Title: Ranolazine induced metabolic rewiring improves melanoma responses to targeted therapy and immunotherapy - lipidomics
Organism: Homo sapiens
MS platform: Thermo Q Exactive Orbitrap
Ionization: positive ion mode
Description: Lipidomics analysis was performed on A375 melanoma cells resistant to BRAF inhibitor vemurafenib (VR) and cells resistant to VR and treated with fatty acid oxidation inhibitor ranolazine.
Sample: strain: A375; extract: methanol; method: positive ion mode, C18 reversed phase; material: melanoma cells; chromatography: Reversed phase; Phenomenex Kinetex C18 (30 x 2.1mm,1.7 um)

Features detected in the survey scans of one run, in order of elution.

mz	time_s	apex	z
185.0811	282	9.3e4	-
127.0757	282	5.3e4	-
390.2490	282	4.4e4	-
234.1492	282	4.4e4	-
240.1234	282	4.3e4	-
315.1443	282	4.2e4	-
321.2792	282	4.2e4	-
274.2743	282	4.0e4	-
432.2233	282	3.8e4	-
276.1809	282	3.5e4	-
145.1014	282	3.5e4	-
203.0917	282	3.3e4	-
518.2967	282	3.3e4	-
217.1226	282	3.3e4	-
335.2220	282	3.0e4	-
218.1391	282	2.9e4	-
199.0968	283	1.0e5	-
377.1967	283	9.4e4	-
780.5688	283	6.8e4	-
362.1813	283	5.3e4	-
264.1445	283	4.6e4	-
794.5849	283	4.5e4	-
125.0600	283	4.2e4	-
258.1341	283	4.2e4	-
335.1898	283	3.7e4	-
418.2228	283	3.7e4	-
266.1391	283	3.7e4	-
227.0918	283	3.4e4	-
171.0654	285	8.5e4	-
721.5077	285	5.1e4	-
215.0918	285	4.2e4	-
275.1492	285	3.6e4	-
214.1078	285	3.1e4	-
180.1022	286	3.2e5	-
210.1339	286	2.1e5	-
166.0866	286	1.3e5	-
343.2958	286	1.1e5	-
212.0591	286	9.2e4	-
332.3316	286	6.4e4	-
240.2328	286	4.9e4	-
